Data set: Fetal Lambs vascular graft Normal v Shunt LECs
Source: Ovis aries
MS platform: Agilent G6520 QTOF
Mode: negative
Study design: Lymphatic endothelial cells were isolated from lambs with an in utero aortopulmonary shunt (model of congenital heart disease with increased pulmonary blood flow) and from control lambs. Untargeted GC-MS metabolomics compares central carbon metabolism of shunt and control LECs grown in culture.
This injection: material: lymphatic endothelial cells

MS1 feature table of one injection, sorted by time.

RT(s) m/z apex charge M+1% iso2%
1391 594.775 1.1e3 - - -
1391 318.891 1.0e3 - - -
1391 280.937 8.9e2 - - -
1391 209.002 8.7e2 - - -
1391 560.804 8.0e2 - - -
1392 416.868 8.4e2 - - -
1393 198.960 9.0e2 - - -
1394 460.900 8.5e2 - - -
1394 259.919 8.5e2 - - -
1394 284.269 8.2e2 - - -
1394 441.868 8.0e2 - - -
1395 252.906 1.5e3 - - -
1395 257.923 1.1e3 - - -
1395 205.015 8.7e2 - - -
1395 208.070 8.0e2 - - -
1395 496.876 7.8e2 - - -
1396 354.851 1.1e3 - - -
1396 325.189 8.4e2 - - -
1396 442.866 7.7e2 - - -
1397 1062.016 9.3e2 - - -
1398 196.879 1.4e3 - - -
1398 264.031 1.0e3 - - -
1398 406.864 8.9e2 - - -
1398 253.022 8.8e2 - - -
1399 293.890 1.3e3 - - -
1399 300.991 1.1e3 - - -
1399 455.835 9.4e2 - - -
1399 158.917 8.8e2 - - -
1400 536.811 1.2e3 - - -
1400 312.896 1.0e3 - - -
1400 413.848 9.7e2 - - -
1400 233.043 9.4e2 - - -
1401 171.138 1.1e3 - - -
1402 193.026 1.5e3 - - -
1402 214.916 9.8e2 - - -
1402 415.872 8.2e2 - - -
1404 192.886 1.5e3 - - -
1404 439.867 1.0e3 - - -
1404 445.190 9.2e2 - - -
1405 294.889 1.5e3 - - -
1405 252.905 1.4e3 - - -
1405 161.003 9.0e2 - - -
1406 325.181 8.4e2 - - -
1407 462.895 1.0e3 - - -
1407 214.911 8.0e2 - - -
1408 216.923 1.4e3 - - -
1408 253.026 9.7e2 - - -
1408 251.014 8.2e2 - - -
1409 477.838 8.5e2 - - -
1410 199.169 8.7e2 - - -
1411 196.882 1.5e3 - - -
1411 434.868 1.2e3 - - -
1411 264.035 1.1e3 - - -
1411 138.938 9.8e2 - - -
1412 291.199 1.1e3 - - -
1412 209.005 8.1e2 - - -
1412 490.804 7.9e2 - - -
1413 222.028 8.6e2 - - -
1413 251.019 8.5e2 - - -
1414 233.041 8.5e2 - - -
1415 519.851 9.9e2 - - -
1416 498.872 9.5e2 - - -
1417 248.970 1.3e3 - - -
1418 536.809 1.3e3 - - -
1418 443.254 9.7e2 - - -
1418 205.010 9.7e2 - - -
1418 198.956 9.3e2 - - -
1418 415.866 8.7e2 - - -
1418 460.901 8.4e2 - - -
1418 227.200 8.4e2 - - -
1418 305.219 8.2e2 - - -
1419 233.923 1.4e3 - - -
1420 257.923 1.3e3 - - -
1420 264.031 1.1e3 - - -
1420 866.005 9.9e2 - - -
1420 462.899 8.2e2 - - -
1422 434.877 1.1e3 - - -
1422 416.805 9.7e2 - - -
1422 396.217 9.3e2 - - -
1422 253.022 8.8e2 - - -
1422 214.913 8.3e2 - - -
1423 458.835 1.0e3 - - -
1423 201.026 9.5e2 - - -
1424 198.952 9.1e2 - - -
1425 354.853 9.7e2 - - -
1425 325.181 9.0e2 - - -
1426 439.869 1.1e3 - - -
1427 406.863 9.2e2 - - -
1427 312.899 9.2e2 - - -
1429 171.137 1.2e3 - - -
1429 318.895 1.1e3 - - -
1429 209.006 9.8e2 - - -
1429 218.927 9.3e2 - - -
1429 205.016 9.3e2 - - -
1430 252.909 1.5e3 - - -
1430 259.921 1.1e3 - - -
1430 580.812 8.7e2 - - -
1430 134.972 8.4e2 - - -
1431 520.916 7.8e2 - - -
1432 256.898 1.3e3 - - -
1432 256.237 9.5e2 - - -
1433 500.847 1.5e3 - - -
1433 294.890 1.2e3 3 49 -
1433 172.830 1.0e3 - - -
1433 161.005 9.0e2 - - -
1433 499.850 8.8e2 - - -
1434 254.952 9.6e2 - - -
1435 264.033 9.9e2 - - -
1435 197.038 9.4e2 - - -
1435 460.896 8.9e2 - - -
1436 176.927 1.4e3 - - -
1436 433.290 9.3e2 - - -
1436 233.040 9.1e2 - - -
1437 293.890 1.6e3 - - -
1437 265.033 1.5e3 - - -
1438 278.943 1.3e3 - - -
1438 176.931 1.3e3 - - -
1438 168.965 1.1e3 - - -
1439 399.862 7.8e2 - - -
1439 580.256 7.7e2 - - -
1440 196.880 1.5e3 - - -
1440 176.044 1.3e3 - - -
1440 312.894 1.1e3 - - -
1440 580.810 9.5e2 1 41 -
1440 137.935 9.5e2 - - -
1440 300.998 9.3e2 - - -
1442 430.835 1.0e3 - - -
1442 214.914 1.0e3 - - -
1442 439.871 9.5e2 - - -
1443 193.019 1.5e3 - - -
1443 294.886 1.4e3 - - -
1443 455.832 1.1e3 - - -
1443 1062.015 9.2e2 - - -
1443 251.017 8.9e2 - - -
1443 253.027 8.7e2 - - -
1444 442.856 9.6e2 - - -
1444 354.855 9.2e2 - - -
1444 416.870 9.0e2 - - -
1445 223.023 1.5e3 - - -
1445 233.925 1.1e3 - - -
1445 137.938 8.8e2 - - -
1446 248.970 1.1e3 - - -
1446 218.924 1.1e3 - - -
1446 166.021 8.5e2 - - -
1447 413.852 9.9e2 - - -
1447 158.920 8.4e2 - - -
1448 415.869 9.3e2 - - -
1449 252.907 1.5e3 - - -
1449 220.920 8.2e2 - - -
1450 222.027 1.2e3 - - -
1450 207.136 8.1e2 - - -
1450 498.878 7.9e2 - - -
1451 594.775 1.3e3 - - -
1451 294.892 1.1e3 - - -
1451 458.898 8.5e2 - - -
1452 434.870 1.2e3 - - -
1452 227.202 8.5e2 - - -
1452 417.248 8.0e2 - - -
1452 284.268 7.7e2 - - -
1453 265.031 1.3e3 - - -
1453 517.848 1.2e3 - - -
1453 256.235 1.1e3 - - -
1454 218.922 1.1e3 - - -
1454 462.902 8.8e2 - - -
1455 517.854 1.1e3 - - -
1456 216.921 1.5e3 - - -
1456 682.789 7.8e2 - - -
1457 311.167 9.9e2 - - -
1457 300.995 9.8e2 - - -
1457 477.840 9.2e2 - - -
1457 199.171 8.2e2 - - -
1458 254.952 9.8e2 - - -
1458 319.231 8.2e2 - - -
1458 250.017 7.8e2 - - -
1459 441.864 9.0e2 - - -
1459 372.871 8.4e2 - - -
1460 256.900 1.3e3 - - -
1460 519.847 9.9e2 - - -
1460 460.903 8.5e2 - - -
1461 462.895 7.9e2 - - -
1462 171.138 1.1e3 - - -
1462 198.954 9.0e2 - - -
1462 468.892 8.1e2 - - -
1462 415.874 7.8e2 - - -
1463 500.846 1.5e3 - - -
1463 201.025 1.1e3 - - -
1463 280.939 8.5e2 - - -
1464 264.033 1.2e3 - - -
1464 416.866 1.1e3 - - -
1465 300.995 1.1e3 - - -
1466 170.834 1.2e3 - - -
1466 176.044 1.2e3 - - -
1466 413.842 1.1e3 - - -
1466 201.023 1.0e3 - - -
1466 199.168 8.0e2 - - -
1467 577.817 1.2e3 - - -
1467 196.889 1.2e3 - - -
1467 158.920 9.4e2 - - -
1467 260.919 8.5e2 - - -
1467 442.857 8.3e2 - - -
1468 233.923 1.4e3 - - -
1468 312.896 1.3e3 - - -
1468 520.845 9.1e2 - - -
1468 256.239 8.0e2 - - -
1468 496.884 7.9e2 - - -
1469 176.045 1.3e3 - - -
1469 458.903 8.7e2 - - -
1469 372.867 8.6e2 - - -
1470 457.832 1.3e3 - - -
1470 519.846 1.1e3 - - -
1470 168.963 1.0e3 - - -
1470 251.017 9.1e2 - - -
1471 430.834 1.2e3 1 44 -
1471 305.217 8.2e2 - - -
1473 434.879 9.1e2 - - -
1473 116.071 8.7e2 - - -
1474 137.937 9.7e2 - - -
1474 406.864 8.4e2 - - -
1474 134.972 8.1e2 - - -
1475 257.921 1.5e3 - - -
1475 278.944 1.3e3 - - -
1475 198.956 8.0e2 - - -
1476 579.814 1.4e3 - - -
1476 291.200 8.2e2 - - -
1476 432.895 8.0e2 - - -
1477 264.036 1.1e3 - - -
1477 176.981 8.6e2 - - -
1478 265.034 1.4e3 - - -
1478 468.880 8.7e2 - - -
1478 1010.024 7.9e2 - - -
1478 122.967 7.9e2 - - -
1478 422.843 7.9e2 - - -
1478 254.954 7.8e2 - - -
1480 416.807 9.9e2 - - -
1480 163.004 8.8e2 - - -
1480 210.917 8.6e2 - - -
1480 173.076 7.9e2 - - -
1481 293.892 1.4e3 - - -
1481 416.870 1.1e3 - - -
1481 257.924 1.1e3 - - -
1481 399.864 8.1e2 - - -
1482 218.921 1.2e3 - - -
1482 300.988 9.6e2 - - -
1483 193.030 1.6e3 - - -
1483 280.942 9.2e2 - - -
1483 177.040 8.5e2 - - -
1484 192.992 1.5e3 - - -
1484 158.924 8.7e2 - - -
1485 176.929 1.5e3 - - -
1485 201.025 1.2e3 - - -
1485 280.235 9.0e2 - - -
1485 982.309 8.3e2 - - -
1487 434.870 1.1e3 - - -
1489 500.843 1.4e3 - - -
1489 265.031 1.3e3 - - -
1489 282.250 1.3e3 - - -
1489 594.775 1.2e3 - - -
1489 473.258 8.4e2 - - -
1490 319.229 8.4e2 - - -
1491 439.867 1.2e3 - - -
1491 243.968 9.3e2 - - -
1492 193.027 1.6e3 - - -
1492 656.790 1.2e3 1 47 -
1492 218.922 1.0e3 - - -
1493 457.832 1.5e3 - - -
1493 380.905 9.1e2 - - -
1493 477.836 8.4e2 - - -
1494 264.032 1.2e3 - - -
1494 638.781 1.2e3 - - -
1494 866.001 8.4e2 - - -
1495 208.069 1.0e3 - - -
1495 424.839 8.3e2 - - -
1495 445.232 8.2e2 - - -
1496 171.138 9.2e2 - - -
1496 256.238 9.0e2 - - -
1496 441.867 8.5e2 - - -
1497 193.022 1.6e3 - - -
1497 116.072 1.1e3 - - -
1497 1062.014 8.7e2 - - -
1498 252.910 1.4e3 - - -
1498 176.043 1.1e3 - - -
1498 222.025 1.1e3 - - -
1499 458.830 1.3e3 - - -
1499 257.923 9.5e2 - - -
1499 161.004 9.3e2 - - -
1499 396.218 9.1e2 - - -
1501 218.925 1.2e3 - - -
1501 580.813 1.1e3 - - -
1501 470.877 8.4e2 - - -
1501 243.966 8.1e2 - - -
1502 432.900 9.1e2 - - -
1503 141.016 1.5e3 - - -
1504 408.862 1.4e3 - - -
1504 233.039 1.0e3 - - -
1504 134.971 8.1e2 - - -
1505 138.938 1.2e3 - - -
1505 413.850 8.8e2 - - -
1506 415.870 9.9e2 - - -
1506 422.848 8.6e2 - - -
1506 161.006 7.8e2 - - -
1507 612.780 9.3e2 - - -
1507 462.901 8.0e2 - - -
1507 77.040 8.0e2 - - -
1508 380.903 8.9e2 - - -
1508 958.969 8.1e2 - - -
1508 305.217 7.9e2 - - -
1509 325.184 8.2e2 - - -
1509 280.233 7.9e2 - - -
1510 196.882 1.4e3 - - -
1510 171.139 1.2e3 - - -
1511 257.925 1.4e3 - - -
1511 176.046 1.3e3 - - -
1511 318.892 1.2e3 - - -
1511 433.293 1.0e3 - - -
1511 253.024 9.8e2 - - -
1511 220.925 9.1e2 - - -
1512 198.873 1.1e3 - - -
1512 233.043 1.1e3 - - -
1512 311.168 8.3e2 - - -
1512 372.870 8.0e2 - - -
1513 596.801 8.1e2 - - -
1515 214.914 1.2e3 - - -
1515 434.868 1.1e3 - - -
1515 424.846 8.1e2 - - -
1516 408.857 1.3e3 1 29 -
1517 256.238 1.4e3 - - -
1517 264.036 1.2e3 - - -
1517 460.905 9.4e2 - - -
1517 250.013 8.5e2 - - -
1518 638.781 1.1e3 1 66 64
1518 284.268 7.9e2 - - -
1519 278.943 1.6e3 - - -
1519 205.013 1.2e3 - - -
1520 170.832 1.3e3 - - -
1520 98.952 1.1e3 - - -
1520 406.863 9.6e2 - - -
1520 439.872 9.5e2 - - -
1520 291.200 9.0e2 - - -
1520 350.844 9.0e2 - - -
1521 252.903 1.4e3 - - -
1521 137.936 1.1e3 - - -
1522 408.863 1.4e3 - - -
1522 577.817 1.2e3 - - -
1522 257.923 1.2e3 - - -
1522 595.782 7.8e2 - - -
1523 216.924 1.6e3 - - -
1523 372.869 9.7e2 - - -
1525 196.884 1.5e3 - - -
1525 181.011 9.2e2 - - -
1525 191.005 8.3e2 - - -
1527 252.907 1.4e3 - - -
1527 264.033 1.0e3 - - -
1527 280.939 9.5e2 - - -
1527 443.254 8.9e2 - - -
1527 250.020 8.4e2 - - -
1528 220.921 8.0e2 - - -
1529 434.873 1.2e3 - - -
1529 253.025 1.1e3 - - -
1529 519.847 1.0e3 - - -
1529 161.003 9.6e2 - - -
1529 380.905 8.1e2 - - -
1529 448.883 7.9e2 - - -
1530 372.871 9.4e2 - - -
1530 462.899 9.1e2 - - -
1530 354.849 9.0e2 - - -
1531 325.183 9.6e2 - - -
1531 997.013 8.1e2 - - -
1531 201.113 7.8e2 - - -
1532 196.881 1.5e3 - - -
1532 311.171 8.3e2 - - -
1533 358.878 1.5e3 - - -
1533 533.810 1.4e3 - - -
1533 176.046 1.2e3 - - -
1533 416.869 9.9e2 - - -
1533 243.968 9.0e2 - - -
1535 312.896 1.0e3 - - -
1535 198.958 9.9e2 - - -
1536 477.838 1.1e3 - - -
1536 496.878 8.5e2 - - -
1536 978.976 8.3e2 - - -
1537 227.201 9.3e2 - - -
1538 172.831 9.3e2 - - -
1538 445.189 8.8e2 - - -
1538 203.015 8.6e2 - - -
1538 455.830 8.5e2 - - -
1539 256.236 1.1e3 - - -
1539 430.841 1.1e3 - - -
1539 517.852 9.7e2 - - -
1540 396.219 8.7e2 - - -
1540 115.076 8.1e2 - - -
1541 415.869 1.2e3 - - -
1542 256.897 1.6e3 - - -
1542 218.924 1.1e3 - - -
1542 199.169 8.3e2 - - -
1543 254.952 8.6e2 - - -
1543 338.959 8.0e2 - - -
1543 422.848 7.9e2 - - -
1544 490.801 9.9e2 - - -
1544 181.008 8.0e2 - - -
1545 498.875 9.6e2 - - -
